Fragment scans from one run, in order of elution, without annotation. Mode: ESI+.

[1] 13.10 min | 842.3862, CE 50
99.0256 25
110.0714 100
129.1024 43
259.3450 27

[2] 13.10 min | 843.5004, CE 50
448.7636 82
456.1509 79
479.1232 100
501.8448 81
509.6612 88
544.8201 83
618.0957 86
652.0334 87
657.4559 86
657.6074 96
672.7538 87
698.0031 77
766.6566 92
773.1317 92

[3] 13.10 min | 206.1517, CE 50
65.2512 35
84.0810 51
206.1527 100

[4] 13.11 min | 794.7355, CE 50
84.7292 74
105.1993 95
130.6829 92
196.6353 89
218.0550 81
252.5318 100
328.6548 92

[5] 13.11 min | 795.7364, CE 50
129.2416 75
145.3774 84
228.4348 100
336.2924 80
381.2701 73
467.2719 78

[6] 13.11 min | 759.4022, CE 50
80.0925 25
83.0599 29
84.0804 71
86.0964 30
91.0996 26
110.0713 100
120.0807 41
626.8332 27
699.0385 29

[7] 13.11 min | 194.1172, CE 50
58.0652 23
61.0833 5
107.0493 18
135.0440 100
194.1175 52

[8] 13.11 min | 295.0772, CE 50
74.0716 88
89.4066 96
91.2651 100
149.9742 93
155.6458 82

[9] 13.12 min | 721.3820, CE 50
84.0809 40
86.0964 39
110.0714 100
597.9092 32

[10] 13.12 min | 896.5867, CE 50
908.0663 84
5008.3369 100

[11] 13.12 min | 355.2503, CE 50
50.3851 90
52.5677 98
91.2816 100

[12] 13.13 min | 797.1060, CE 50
654.3515 100

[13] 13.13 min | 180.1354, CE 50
61.0590 50
73.0752 100
74.0786 63
135.9956 28

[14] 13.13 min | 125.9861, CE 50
63.0498 16
84.9592 18
85.9739 16
108.0443 100

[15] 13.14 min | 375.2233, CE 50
84.0808 56
100.0756 86
109.0231 47
116.0560 59
117.1017 100
286.9241 48
375.2276 67

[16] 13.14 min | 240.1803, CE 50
56.9404 100
63.8946 87
97.8834 95
143.1292 93

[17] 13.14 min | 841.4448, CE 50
767.4372 90
817.4717 100

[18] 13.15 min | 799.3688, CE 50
704.3104 100

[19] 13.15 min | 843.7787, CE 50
468.7839 100

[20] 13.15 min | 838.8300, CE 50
124.0492 89
156.8858 96
330.2087 100
793.9308 94

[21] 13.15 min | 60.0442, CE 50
42.0337 2
43.0178 39
60.0443 100

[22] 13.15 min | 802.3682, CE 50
84.0808 54
86.0961 46
110.0716 100
119.0761 41
180.9841 34
242.2987 34

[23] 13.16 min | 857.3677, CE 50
110.0716 100
120.0808 42
296.8699 36
307.6809 39
599.5772 33
806.6087 40

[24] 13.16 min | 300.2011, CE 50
73.5440 96
161.7979 91
174.2397 100
242.0498 82
242.3617 95
257.1849 92

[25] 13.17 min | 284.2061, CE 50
50.9933 80
120.5630 93
144.8179 89
192.5034 100

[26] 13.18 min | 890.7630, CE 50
585.3323 39
654.3612 51
767.4362 100
768.4455 52
848.9789 56
877.6278 68

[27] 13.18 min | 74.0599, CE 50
46.0650 100
74.0600 7

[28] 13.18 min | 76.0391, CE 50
41.1373 52
76.0391 100

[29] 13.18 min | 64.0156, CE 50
46.6494 87
47.8815 100
50.9822 99
51.8519 82
53.8319 94

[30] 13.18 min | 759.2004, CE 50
84.0810 54
86.0969 32
110.0713 100
179.1390 28
543.7820 30

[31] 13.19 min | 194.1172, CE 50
58.0650 33
107.0488 32
135.0439 100
194.1176 49

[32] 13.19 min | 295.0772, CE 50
73.3493 96
122.8662 100

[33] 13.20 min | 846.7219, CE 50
436.8023 88
597.4622 100

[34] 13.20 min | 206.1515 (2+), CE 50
51.6815 38
59.4635 43
59.4674 45
61.7869 42
70.0654 40
159.4259 36
206.1519 100

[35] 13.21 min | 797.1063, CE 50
794.1559 100

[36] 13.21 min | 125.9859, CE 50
108.0444 100

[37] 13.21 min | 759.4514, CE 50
84.0807 65
86.0966 63
110.0716 100
213.2581 30
245.8555 31
346.7245 33
407.4560 33
523.3686 34
532.9064 39
611.0674 34

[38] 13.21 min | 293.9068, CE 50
51.6224 83
65.1878 85
66.6127 100
70.3263 86
91.2669 76
158.2072 80
190.9264 88
191.7410 92
270.8897 100

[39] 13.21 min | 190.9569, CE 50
54.5399 72
58.8139 76
68.3918 74
99.5135 71
108.9039 100
109.3598 86
148.0508 75

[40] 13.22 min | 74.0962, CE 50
46.0650 11
74.0964 100

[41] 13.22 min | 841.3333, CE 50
654.3594 87
767.4485 100

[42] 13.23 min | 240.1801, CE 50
52.1055 82
54.1203 83
57.3568 82
81.6044 85
89.0599 100
98.4921 81
98.7601 80
115.9216 75
146.4926 74
186.5604 80

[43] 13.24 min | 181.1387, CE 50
74.0784 100
100.8519 20
101.9119 20
166.9841 21
181.1393 23

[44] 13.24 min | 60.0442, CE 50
42.0337 2
43.0178 35
60.0443 100

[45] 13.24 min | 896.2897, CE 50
432.2569 86
459.1459 100
656.6771 90

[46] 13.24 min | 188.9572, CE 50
60.0610 50
90.9974 54
106.9047 100
134.8858 45

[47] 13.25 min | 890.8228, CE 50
524.2507 50
553.3108 82
638.3285 48
654.3564 100
767.4540 77
772.4261 51
779.1328 47
820.4846 57

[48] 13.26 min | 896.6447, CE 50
566.5333 100

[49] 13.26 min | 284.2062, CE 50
54.2457 87
70.5588 89
89.0599 100

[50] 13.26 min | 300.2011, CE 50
51.7139 100
55.2723 85
73.3397 99
89.0598 91
143.2240 99

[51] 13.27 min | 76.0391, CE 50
43.6392 69
66.9371 86
76.0395 100

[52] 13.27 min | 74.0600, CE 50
46.0651 100
74.0604 8

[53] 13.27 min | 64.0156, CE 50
40.7123 83
50.2163 100
59.5249 94

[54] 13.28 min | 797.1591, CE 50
553.5076 62
608.3584 68
767.4437 100

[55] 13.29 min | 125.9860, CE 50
41.1306 19
52.8851 23
69.1448 17
73.1311 20
108.0444 100

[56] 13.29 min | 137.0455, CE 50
137.0457 100
137.0658 13

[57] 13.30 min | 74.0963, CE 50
46.0651 10
74.0964 100

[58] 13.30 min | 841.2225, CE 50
417.2161 39
538.5131 47
656.3589 44
671.8682 54
718.3811 47
749.4337 52
767.4448 100
768.4451 51

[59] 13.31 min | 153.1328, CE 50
44.7052 8
53.7058 8
63.7587 8
64.7741 9
77.7418 8
81.4245 8
89.0974 100
124.3407 8
136.1065 26

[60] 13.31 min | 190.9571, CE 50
56.0911 38
86.3035 35
94.8140 45
95.4482 36
108.2371 41
108.9048 100
112.0842 39
125.3248 36
126.5287 36
146.2970 35
147.0254 46
147.3334 38
152.3675 39
169.6012 35

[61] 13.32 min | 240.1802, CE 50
50.9112 79
53.8218 85
60.2493 100
60.5122 91
72.0223 91
83.9871 86

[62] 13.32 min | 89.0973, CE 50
55.9990 5
59.0596 6
72.0805 5
89.0974 100

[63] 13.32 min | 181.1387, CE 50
49.2612 54
63.8582 47
74.0786 100
74.7415 48
96.0679 45
123.1744 47
152.4021 50

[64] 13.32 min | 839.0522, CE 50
377.3947 85
392.1639 89
542.0923 100

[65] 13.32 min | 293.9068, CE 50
57.2224 59
74.8062 58
78.1067 56
100.9154 60
185.6021 61
270.8926 100

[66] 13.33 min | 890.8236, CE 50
433.6324 44
654.3612 100
767.4501 82
768.4464 58

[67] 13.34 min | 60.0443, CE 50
42.0337 3
43.0178 35
60.0443 100

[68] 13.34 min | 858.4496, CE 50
110.0717 100
120.0808 30
288.0114 32
471.6017 25

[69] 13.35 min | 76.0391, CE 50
53.3899 98
56.5973 79
63.7680 100

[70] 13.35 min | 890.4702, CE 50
637.3257 61
654.3577 100
693.3883 56
767.4477 63
880.4346 54
888.3049 61

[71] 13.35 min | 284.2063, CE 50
51.0057 100
78.9140 84
82.5841 90
100.7099 87
117.9338 83
156.6451 90
207.2823 88

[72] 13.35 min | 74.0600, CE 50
46.0650 100
74.0603 9

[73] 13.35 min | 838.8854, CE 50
95.8953 86
111.0601 99
328.8555 90
468.2776 97
579.8810 89
640.0795 100

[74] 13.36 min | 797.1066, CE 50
654.3589 100
669.7193 73
767.4407 95

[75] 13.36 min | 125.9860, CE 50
43.5224 21
47.1950 23
108.0446 100
119.0350 29

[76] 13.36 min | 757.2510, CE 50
705.4554 100

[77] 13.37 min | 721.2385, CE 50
84.0804 53
86.0963 38
110.0715 100
129.1028 38
258.9483 27

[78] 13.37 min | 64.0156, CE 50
44.3685 100

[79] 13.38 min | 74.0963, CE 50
46.0651 11
74.0964 100

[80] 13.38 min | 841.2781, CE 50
400.1629 32
583.0421 37
654.3655 100
767.4330 52

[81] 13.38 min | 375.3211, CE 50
62.3726 71
83.1277 100
135.0007 77
212.3224 83

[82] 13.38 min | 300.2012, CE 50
57.4161 72
74.2250 73
84.0192 77
126.7961 80
171.7425 78
228.4375 100

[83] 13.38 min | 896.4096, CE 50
419.7219 100
724.5677 82
758.4122 94

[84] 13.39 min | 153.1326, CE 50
89.0974 100
136.1063 25
153.1322 4

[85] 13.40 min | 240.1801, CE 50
70.6584 100

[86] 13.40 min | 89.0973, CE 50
44.0494 100
44.1346 10
58.0904 9
72.0809 37
73.8020 10
84.4255 11

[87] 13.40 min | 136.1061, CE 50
89.0975 100
119.0356 5
136.1063 34

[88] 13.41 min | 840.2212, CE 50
110.0716 100
135.9261 37
235.2560 41
646.9480 43
695.8168 43

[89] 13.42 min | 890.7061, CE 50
654.3611 100
767.4437 100
867.4720 54

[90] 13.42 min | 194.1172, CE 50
58.0648 31
94.0860 7
107.0492 26
135.0437 100
194.1177 61

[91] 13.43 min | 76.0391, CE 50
68.2124 100
69.7064 96

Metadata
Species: Homo sapiens (uninfected)
Mass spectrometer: Thermo Orbitrap Exploris 240
Material: red blood cells
Treatment: vehicle (DMSO)
Health: uninfected
Time: 12 h
This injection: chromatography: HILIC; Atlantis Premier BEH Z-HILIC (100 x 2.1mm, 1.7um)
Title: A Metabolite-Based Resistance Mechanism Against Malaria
